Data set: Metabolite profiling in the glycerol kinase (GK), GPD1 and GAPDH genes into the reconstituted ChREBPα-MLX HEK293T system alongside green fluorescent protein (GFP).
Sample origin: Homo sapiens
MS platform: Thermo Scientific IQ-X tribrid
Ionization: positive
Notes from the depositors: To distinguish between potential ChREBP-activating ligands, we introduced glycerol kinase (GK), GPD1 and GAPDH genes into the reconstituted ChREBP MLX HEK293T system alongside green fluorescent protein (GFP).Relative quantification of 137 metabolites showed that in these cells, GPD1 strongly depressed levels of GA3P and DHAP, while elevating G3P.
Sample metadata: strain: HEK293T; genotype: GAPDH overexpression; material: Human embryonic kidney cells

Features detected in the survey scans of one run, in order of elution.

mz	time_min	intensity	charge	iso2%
114.069	10.55	4.6e4	-	-
788.947	10.57	4.5e4	-	-
789.014	10.57	3.3e4	-	-
287.995	10.57	3.3e4	-	-
845.228	10.60	5.3e4	-	-
267.108	10.60	4.7e4	-	-
101.107	10.60	4.2e4	-	-
424.103	10.62	4.0e5	1	-
285.198	10.62	6.4e4	2	-
387.261	10.62	5.0e4	-	-
353.004	10.65	5.5e4	-	-
350.229	10.68	4.0e4	-	-
116.073	10.68	3.6e4	-	-
164.128	10.70	2.0e5	1	-
482.138	10.70	9.1e4	1	-
405.010	10.76	5.4e5	1	-
598.069	10.76	2.6e5	1	-
364.204	10.76	2.2e5	2	-
618.998	10.76	9.6e4	-	-
422.037	10.76	9.4e4	-	-
581.043	10.76	6.0e4	-	-
603.024	10.76	5.4e4	-	-
309.166	10.78	5.0e4	1	-
212.091	10.81	4.0e4	-	-
206.164	10.81	3.6e4	-	-
160.902	10.84	3.3e4	-	-
192.123	10.86	6.2e4	-	-
406.147	10.86	3.7e4	-	-
228.110	10.89	5.9e4	-	-
114.070	10.89	4.1e4	-	-
392.131	10.89	4.0e4	-	-
114.069	10.89	3.8e4	-	-
563.979	10.94	5.4e5	1	16
545.968	10.94	4.7e5	1	16
562.995	10.94	6.2e4	-	-
390.960	10.94	4.7e4	-	-
643.945	10.94	3.3e4	-	-
561.953	10.97	9.4e4	-	-
152.057	10.97	4.0e4	-	-
583.925	10.97	3.4e4	-	-
399.901	11.02	3.9e4	3	-
203.139	11.05	9.8e4	-	-
203.142	11.05	7.4e4	-	-
90.055	11.07	3.1e5	-	-
204.148	11.07	1.9e5	-	-
158.129	11.07	6.3e4	-	-
147.113	11.10	8.5e4	-	-
188.176	11.13	2.8e5	1	-
186.137	11.18	6.1e4	-	-
371.266	11.21	1.1e5	1	-
238.637	11.21	7.2e4	-	-
164.128	11.21	4.1e4	-	-
136.062	11.23	4.9e5	-	-
177.103	11.23	6.5e4	-	-
248.143	11.26	2.1e5	1	-
160.076	11.26	1.5e5	1	-
156.077	11.26	1.5e5	-	-
418.908	11.26	4.7e4	3	-
338.526	11.29	6.9e4	3	-
345.251	11.29	4.3e4	-	-
173.129	11.29	3.3e4	-	-
198.209	11.34	1.3e5	2	-
176.876	11.34	4.1e4	-	-
744.864	11.39	6.1e4	-	-
744.681	11.39	6.0e4	-	-
137.071	11.39	5.8e4	-	-
745.046	11.39	3.3e4	-	-
233.655	11.42	3.0e5	2	-
130.086	11.42	2.0e5	1	-
819.048	11.42	6.2e4	-	-
819.249	11.42	6.0e4	-	-
190.158	11.42	5.1e4	-	-
144.138	11.42	4.0e4	-	-
991.439	11.42	3.5e4	-	-
437.915	11.42	3.3e4	3	-
744.590	11.45	6.8e4	-	-
160.902	11.45	6.5e4	-	-
819.149	11.45	6.2e4	-	-
189.152	11.45	5.9e4	-	-
744.954	11.45	4.6e4	-	-
909.830	11.45	3.3e4	-	-
932.883	11.47	5.6e4	-	-
744.499	11.47	5.0e4	-	-
881.168	11.47	3.2e4	-	-
220.647	11.50	1.6e5	2	-
146.165	11.50	9.4e4	-	-
144.928	11.50	4.2e4	-	-
818.948	11.50	3.9e4	2	-
70.065	11.52	2.0e5	-	-
475.054	11.52	1.4e5	-	-
744.772	11.52	1.2e5	-	-
244.166	11.52	7.5e4	-	-
94.930	11.52	6.5e4	-	-
933.237	11.52	5.0e4	-	-
991.313	11.52	4.1e4	-	-
156.139	11.52	3.3e4	-	-
214.647	11.55	2.3e5	2	-
174.124	11.55	5.2e4	-	-
779.339	11.58	7.8e4	-	-
932.943	11.58	5.5e4	-	-
190.108	11.60	1.4e5	-	-
571.122	11.60	7.6e4	-	-
228.086	11.60	6.4e4	-	-
85.076	11.60	5.7e4	-	-
228.110	11.60	5.2e4	-	-
779.977	11.60	4.5e4	-	-
116.073	11.60	3.5e4	-	-
308.092	11.63	5.2e5	-	-
665.129	11.63	4.7e5	1	7
286.056	11.63	4.3e5	1	-
276.072	11.63	3.5e5	1	-
681.103	11.63	3.1e5	1	12
367.136	11.63	2.9e5	1	-
194.085	11.63	2.4e5	1	-
258.061	11.63	1.9e5	1	-
226.181	11.63	1.0e5	-	-
260.186	11.63	1.0e5	1	-
425.141	11.63	9.9e4	-	-
703.085	11.63	8.8e4	1	-
719.059	11.63	8.7e4	1	-
80.519	11.63	7.1e4	-	-
660.174	11.63	6.8e4	-	-
240.051	11.63	6.8e4	-	-
80.520	11.63	6.7e4	-	-
857.170	11.63	5.3e4	2	-
212.056	11.63	5.3e4	-	-
400.245	11.63	4.6e4	-	-
779.247	11.63	4.5e4	-	-
492.183	11.63	4.5e4	-	-
194.045	11.63	4.3e4	-	-
258.110	11.65	2.0e5	-	-
714.645	11.65	1.7e5	-	-
714.561	11.65	1.4e5	3	-
779.521	11.65	1.2e5	-	-
587.126	11.65	7.4e4	-	-
540.144	11.65	7.0e4	-	-
555.148	11.65	6.9e4	1	-
857.571	11.65	5.3e4	-	-
185.077	11.65	3.5e4	-	-
250.051	11.68	5.1e5	1	9
266.056	11.68	1.8e5	1	-
343.235	11.68	1.8e5	1	-
779.794	11.68	1.1e5	-	-
779.429	11.68	1.1e5	-	-
250.082	11.68	1.0e5	-	-
191.139	11.68	1.0e5	-	-
571.152	11.68	9.0e4	-	-
234.077	11.68	8.4e4	-	-
857.372	11.68	8.3e4	-	-
382.016	11.68	6.5e4	-	-
857.271	11.68	6.1e4	-	-
857.472	11.68	6.0e4	-	-
172.121	11.68	5.4e4	-	-
715.062	11.68	5.3e4	-	-
397.990	11.68	5.2e4	-	-
232.041	11.68	3.3e4	-	-
779.703	11.70	1.1e5	-	-
714.394	11.70	4.8e4	-	-
277.095	11.70	3.7e4	-	-
714.728	11.73	1.5e5	-	-
714.812	11.73	1.4e5	-	-
779.611	11.73	1.1e5	-	-
187.127	11.73	1.1e5	-	-
714.979	11.73	9.3e4	-	-
421.174	11.73	4.5e4	-	-
298.188	11.76	7.1e4	-	-
373.245	11.78	1.2e5	1	-
133.074	11.78	3.6e4	-	-
779.885	11.81	6.5e4	-	-
715.145	11.86	3.5e4	-	-
714.478	11.89	7.7e4	-	-
213.640	11.92	3.6e5	2	-
199.085	11.94	3.5e4	-	-
144.102	11.97	3.2e5	1	-
72.081	11.97	1.2e5	-	-
485.309	11.97	6.5e4	1	-
428.037	12.00	6.0e4	-	-
98.097	12.00	4.1e4	-	-
188.140	12.02	3.3e5	1	-
199.132	12.05	1.4e5	2	-
146.165	12.08	1.0e5	-	-
176.876	12.13	5.8e4	-	-
255.098	12.16	4.1e5	1	-
186.124	12.16	1.3e5	2	-
144.928	12.18	4.9e4	-	-
152.022	12.18	4.2e4	-	-
160.902	12.21	8.4e4	-	-
278.863	12.37	1.6e5	-	-
262.889	12.37	8.4e4	-	-
274.960	12.37	7.1e4	-	-
300.845	12.37	6.2e4	-	-
316.819	12.37	5.2e4	-	-
306.077	12.37	3.8e4	-	-
487.214	12.37	3.8e4	-	-
258.110	12.40	1.1e5	-	-
162.113	12.40	9.0e4	-	-
74.097	12.45	4.0e5	-	-
189.135	12.48	5.6e4	-	-
216.632	12.53	4.4e5	2	-
99.092	12.53	2.3e5	-	-
